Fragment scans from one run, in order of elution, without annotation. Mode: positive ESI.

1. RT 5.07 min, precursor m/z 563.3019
111.0807(33)
263.7035(35)
281.2083(35)
346.1746(33)
448.2909(37)
454.9853(36)
501.2643(35)
508.3373(38)
560.3548(37)
561.3324(100)

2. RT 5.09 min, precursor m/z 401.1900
139.0374(86)
179.0442(93)
234.0720(91)
249.9789(91)
273.0494(93)
342.2354(84)
360.1186(98)
379.7242(91)
390.7104(88)
393.1963(100)

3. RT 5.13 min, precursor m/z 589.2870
213.1176(28)
227.1260(43)
397.2191(35)
401.2175(86)
416.2299(36)
492.8969(29)
553.3006(77)
554.3007(56)
571.3136(100)
572.3086(59)

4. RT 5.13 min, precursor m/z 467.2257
120.0396(40)
162.0996(52)
171.1391(100)
290.1004(50)
356.1682(52)
374.2070(44)
456.7699(40)
457.1995(40)
464.3028(41)
465.2672(79)

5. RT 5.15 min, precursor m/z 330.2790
157.1221(28)
172.0734(26)
178.0312(25)
264.2737(30)
273.2763(27)
282.2771(28)
289.1284(28)
294.2796(100)
311.2418(26)
312.2841(55)

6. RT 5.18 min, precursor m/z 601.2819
397.2219(42)
398.2232(54)
413.2141(100)
413.4278(41)
423.2078(43)
510.7087(39)
583.3060(91)
584.3094(52)
585.2389(55)
599.3218(65)

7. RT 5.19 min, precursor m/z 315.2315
110.0595(55)
135.0031(85)
163.1552(58)
229.1477(85)
233.2323(58)
258.0787(58)
261.2339(59)
277.2147(100)
279.1900(58)
313.2052(59)

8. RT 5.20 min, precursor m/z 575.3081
227.1288(100)
245.1378(58)
369.2224(64)
387.2390(98)
388.2336(66)
399.2487(48)
415.2366(86)
539.3182(52)
556.3564(46)
557.3283(99)

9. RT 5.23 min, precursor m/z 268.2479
99.0518(100)
114.9689(100)
161.0626(87)
197.1886(79)
216.1384(94)
236.0827(83)
249.1868(100)
250.2579(94)
254.8889(73)
263.1126(88)

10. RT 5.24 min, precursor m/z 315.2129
201.1624(62)
238.1172(50)
254.0255(56)
254.9843(50)
258.1845(52)
276.7017(48)
299.2687(57)
312.6724(78)
313.2180(100)
313.2469(67)

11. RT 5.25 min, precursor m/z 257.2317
139.0774(61)
181.8296(100)
187.1758(75)
193.1135(87)
196.0475(64)
201.1032(57)
207.7664(51)
221.1581(72)
240.1174(75)
255.1273(72)

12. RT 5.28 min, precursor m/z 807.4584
126.0553(11)
268.2623(21)
302.9496(10)
389.2290(11)
393.3088(100)
394.3114(36)
437.1846(14)
497.2449(10)
527.2323(11)
623.3064(10)

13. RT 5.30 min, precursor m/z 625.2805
219.0823(61)
224.0763(61)
265.1854(65)
400.2192(60)
569.3370(64)
621.4442(71)
622.3547(100)
622.7993(63)
622.8458(71)
623.3436(61)

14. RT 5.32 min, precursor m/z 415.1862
92.0793(46)
109.1035(39)
113.0016(45)
119.0876(100)
125.0997(40)
127.0412(42)
148.0868(40)
211.9431(36)
392.2104(37)
394.0332(40)

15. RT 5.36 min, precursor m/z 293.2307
95.1034(24)
123.0804(14)
151.1488(18)
155.1082(15)
159.1590(15)
160.1357(100)
161.1368(31)
211.0895(15)
231.0012(14)
273.2139(16)

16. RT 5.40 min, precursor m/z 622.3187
181.0843(53)
199.1746(76)
364.2353(57)
444.3142(47)
451.7188(47)
590.3438(48)
611.3663(59)
619.3842(100)
619.8632(53)
620.3838(60)

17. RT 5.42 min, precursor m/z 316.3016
171.0856(72)
175.1305(96)
209.0936(23)
238.9439(59)
261.1634(28)
262.1548(91)
292.2329(49)
292.6957(51)
297.1348(75)
314.2155(100)

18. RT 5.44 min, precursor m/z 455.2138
154.9795(68)
184.1256(74)
283.1573(69)
324.1520(71)
330.1049(77)
352.6696(74)
396.1221(63)
427.6782(82)
435.2838(88)
451.4484(100)

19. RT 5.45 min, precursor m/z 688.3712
201.1286(68)
243.0588(87)
353.0172(72)
455.2320(67)
457.1361(68)
661.8616(83)
671.4180(100)
686.4423(78)
686.6683(68)
686.7673(88)

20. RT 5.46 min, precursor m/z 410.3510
111.1227(100)
126.9853(80)
137.0759(95)
211.2023(83)
271.1589(82)
349.3359(89)
358.3123(76)
372.1738(74)
376.3222(82)
408.2268(74)

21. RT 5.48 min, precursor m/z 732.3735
139.0797(66)
301.1928(73)
367.3066(64)
372.0970(74)
471.0898(77)
500.1159(67)
571.3386(100)
591.3017(69)
728.7654(83)
730.3940(74)

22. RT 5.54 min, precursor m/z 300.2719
199.1720(13)
214.1012(14)
252.2661(20)
264.2048(14)
264.2676(16)
265.2613(13)
277.0262(13)
282.2793(100)
283.2854(30)
285.2741(12)

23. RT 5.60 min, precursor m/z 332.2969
149.0547(65)
165.0621(85)
190.1303(100)
239.2363(80)
265.1372(68)
296.2916(65)
313.2604(80)
314.1761(93)
314.3108(92)
315.2182(95)

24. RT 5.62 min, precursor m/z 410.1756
91.0606(88)
109.0640(93)
126.9852(77)
143.1120(72)
238.2124(85)
292.0526(77)
311.1260(68)
380.2208(100)
389.1780(70)
407.2086(73)

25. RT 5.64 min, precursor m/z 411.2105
174.9805(81)
195.1012(59)
207.1329(64)
221.1936(71)
343.1286(100)
344.1304(65)
361.2034(59)
366.1732(77)
384.7001(59)
409.2712(68)

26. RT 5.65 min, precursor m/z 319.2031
107.0968(38)
197.2194(50)
227.0562(35)
261.0573(28)
299.1620(27)
309.1566(32)
310.1546(45)
316.3178(36)
317.1217(43)
317.3216(100)

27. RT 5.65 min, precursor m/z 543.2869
157.0872(62)
251.0814(81)
273.0199(62)
276.0963(63)
483.2535(68)
493.7855(65)
499.0127(74)
509.9944(63)
526.5016(100)
527.3513(94)

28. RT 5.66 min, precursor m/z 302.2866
180.0522(37)
183.0471(28)
211.0231(26)
213.9819(20)
232.1763(30)
265.7078(30)
266.2757(21)
267.2963(22)
284.2989(100)
286.2968(21)

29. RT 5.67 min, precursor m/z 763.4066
182.0846(86)
261.0252(77)
345.1279(74)
414.1003(82)
721.3762(89)
724.9241(74)
743.0164(88)
753.4128(82)
759.9103(100)
760.4142(88)

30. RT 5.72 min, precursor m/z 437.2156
140.8853(61)
200.1699(100)
226.2471(61)
245.1072(68)
251.0054(62)
256.9833(59)
317.1851(69)
412.2875(79)
434.2500(90)
435.2654(97)

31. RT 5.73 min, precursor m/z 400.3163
111.0826(29)
153.1686(29)
225.0572(25)
271.2401(25)
281.2465(100)
282.2833(23)
315.9244(31)
348.1428(34)
372.1421(27)
383.8099(34)

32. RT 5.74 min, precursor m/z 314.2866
100.0363(70)
149.0592(78)
149.1369(82)
157.9135(73)
174.1335(87)
199.0480(80)
219.2206(100)
258.7150(90)
269.0717(77)
291.1753(73)

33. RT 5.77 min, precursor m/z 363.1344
120.8408(91)
158.9980(100)
199.1686(64)
277.9536(62)
292.2287(73)
299.2611(62)
302.9678(69)
305.0305(89)
305.1522(85)
346.2294(76)

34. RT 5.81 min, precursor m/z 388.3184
129.0698(43)
149.0299(49)
166.9589(47)
172.1043(56)
210.9023(53)
269.2463(100)
270.2544(81)
272.1715(50)
325.1548(44)
332.8754(48)

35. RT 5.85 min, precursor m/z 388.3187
137.1478(20)
213.1496(20)
269.0847(17)
269.2503(100)
270.2555(29)
305.1419(24)
318.0891(16)
338.6696(19)
363.2174(22)
364.1965(17)

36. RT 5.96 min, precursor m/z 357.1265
234.2390(80)
245.2278(98)
253.9076(73)
280.9576(71)
296.2895(100)
297.3022(77)
314.1987(89)
315.6910(73)
334.8354(76)
338.3484(82)

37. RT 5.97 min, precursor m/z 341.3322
130.1277(36)
130.8369(38)
142.9522(36)
223.1091(37)
267.1981(36)
296.2987(100)
299.1648(38)
308.2819(35)
339.1202(35)
339.1825(49)

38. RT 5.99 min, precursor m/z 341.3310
106.0406(93)
129.0653(81)
150.8525(100)
234.1537(74)
235.9995(63)
240.2401(68)
256.9383(76)
292.2798(72)
338.3363(81)
339.2630(74)

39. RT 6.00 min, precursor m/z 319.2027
155.0608(100)
236.8042(78)
259.2048(80)
291.2193(35)
316.2993(58)
317.0854(71)
317.1244(56)
317.1740(27)
317.1988(62)
317.2484(73)

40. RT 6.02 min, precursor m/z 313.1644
111.1204(96)
125.0973(85)
131.9660(87)
143.1069(80)
194.0738(67)
209.0414(91)
247.0173(100)
255.1871(89)
275.1607(80)
290.1338(80)

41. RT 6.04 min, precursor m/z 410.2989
159.0809(76)
167.2162(100)
209.0442(79)
221.0954(88)
225.1527(90)
282.7884(74)
295.2676(67)
367.1799(72)
371.1581(78)
373.3100(69)

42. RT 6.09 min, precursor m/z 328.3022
173.1684(22)
211.1438(22)
267.1620(21)
280.3056(22)
286.2735(25)
303.2951(43)
310.3119(100)
311.2094(22)
311.3121(74)
315.7119(26)

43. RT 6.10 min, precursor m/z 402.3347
135.1162(16)
235.1015(18)
245.0257(17)
249.7926(17)
253.2198(22)
283.2647(100)
284.2678(65)
342.1830(19)
380.1459(16)
399.9836(17)

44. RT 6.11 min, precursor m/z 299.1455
103.0780(100)
111.1181(53)
116.9698(58)
165.1663(58)
201.0374(59)
233.1223(73)
237.0428(56)
245.2212(58)
253.2608(56)
257.2499(68)

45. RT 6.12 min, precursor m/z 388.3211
132.1066(100)
179.9687(36)
232.9552(33)
283.2638(69)
284.2655(35)
301.1052(38)
345.2670(35)
363.2168(34)
371.2437(35)
385.8235(34)

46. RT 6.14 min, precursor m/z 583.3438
93.0342(76)
140.0570(87)
168.1073(100)
255.0880(85)
399.2869(81)
452.1653(78)
469.2192(80)
475.0738(78)
545.0472(78)
563.9871(96)

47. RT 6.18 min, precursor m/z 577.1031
149.0232(100)
179.0782(43)
193.0507(79)
194.0457(64)
262.1634(58)
265.1781(43)
385.1013(69)
465.2277(45)
539.8427(43)
572.3543(43)

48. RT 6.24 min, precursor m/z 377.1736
128.0204(25)
171.0769(29)
196.7798(29)
284.2685(25)
297.2411(100)
298.2422(25)
317.2192(25)
326.1559(26)
339.1741(28)
357.2000(36)

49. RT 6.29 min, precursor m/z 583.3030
227.2062(58)
293.1748(39)
307.1782(38)
388.3918(43)
517.3011(37)
556.3622(37)
566.6748(41)
572.3306(41)
580.6729(39)
581.3583(100)

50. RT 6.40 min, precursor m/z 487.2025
102.0703(76)
128.0782(71)
172.1144(81)
189.0471(71)
215.1292(75)
365.1450(72)
381.1638(71)
383.1525(81)
384.1484(100)
452.2583(75)

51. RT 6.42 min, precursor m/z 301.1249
171.1135(52)
172.2242(11)
221.2193(57)
241.1411(64)
245.0815(100)
257.2570(89)
258.2538(57)
285.2695(84)
297.0238(54)
299.0197(93)

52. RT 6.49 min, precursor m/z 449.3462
167.1822(87)
213.2215(62)
233.2343(71)
237.1588(73)
240.9925(68)
283.1891(100)
391.3610(64)
427.7497(64)
439.2592(74)
447.2827(73)

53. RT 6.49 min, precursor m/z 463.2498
287.1846(100)
341.1485(88)
352.6973(72)
365.6854(73)
371.1549(70)
375.1950(75)
388.0579(84)
412.2170(86)
445.2644(77)
452.2917(73)

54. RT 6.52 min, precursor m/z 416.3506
175.8096(22)
203.2410(30)
257.1577(23)
273.9826(24)
283.2632(100)
284.2708(32)
297.2760(82)
302.9757(21)
401.1755(23)
414.3733(23)

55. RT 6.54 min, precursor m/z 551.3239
142.0596(45)
156.0780(77)
199.0952(71)
214.1147(47)
355.2359(50)
396.1873(54)
399.9192(45)
465.2422(100)
474.3538(64)
549.3625(54)

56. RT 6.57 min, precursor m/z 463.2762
125.0591(70)
131.0848(62)
155.0703(77)
189.9921(70)
312.9841(64)
356.1741(60)
360.6874(66)
377.1945(100)
391.2162(60)
425.1857(77)

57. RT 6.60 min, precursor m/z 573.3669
103.0577(47)
133.0856(55)
150.0224(42)
177.1172(73)
266.1769(50)
291.2397(100)
379.2882(42)
442.3302(42)
548.9796(50)
563.3159(47)

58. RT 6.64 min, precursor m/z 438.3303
121.0681(49)
132.1021(81)
191.7874(50)
301.2014(49)
315.1775(100)
324.1274(47)
347.3253(47)
401.8275(55)
420.1291(49)
424.3366(53)

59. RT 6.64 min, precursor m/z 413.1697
107.0921(70)
114.0951(65)
239.2473(68)
283.2590(70)
311.2986(100)
317.1625(71)
397.3084(62)
409.3616(75)
411.1916(62)
411.3853(65)

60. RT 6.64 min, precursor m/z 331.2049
162.9131(100)
208.1756(100)
225.2266(98)
239.9804(69)
241.2676(43)
264.9705(67)
289.0830(86)
293.1736(84)
307.2196(73)
329.2214(47)

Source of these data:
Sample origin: Homo sapiens
Mass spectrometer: maXis
Run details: extract: ethanol-water (1:1); method: electrospray ionization (positive), C18 reverse phase, maXis Impact; clinical group: healthy; material: skin swab
Title: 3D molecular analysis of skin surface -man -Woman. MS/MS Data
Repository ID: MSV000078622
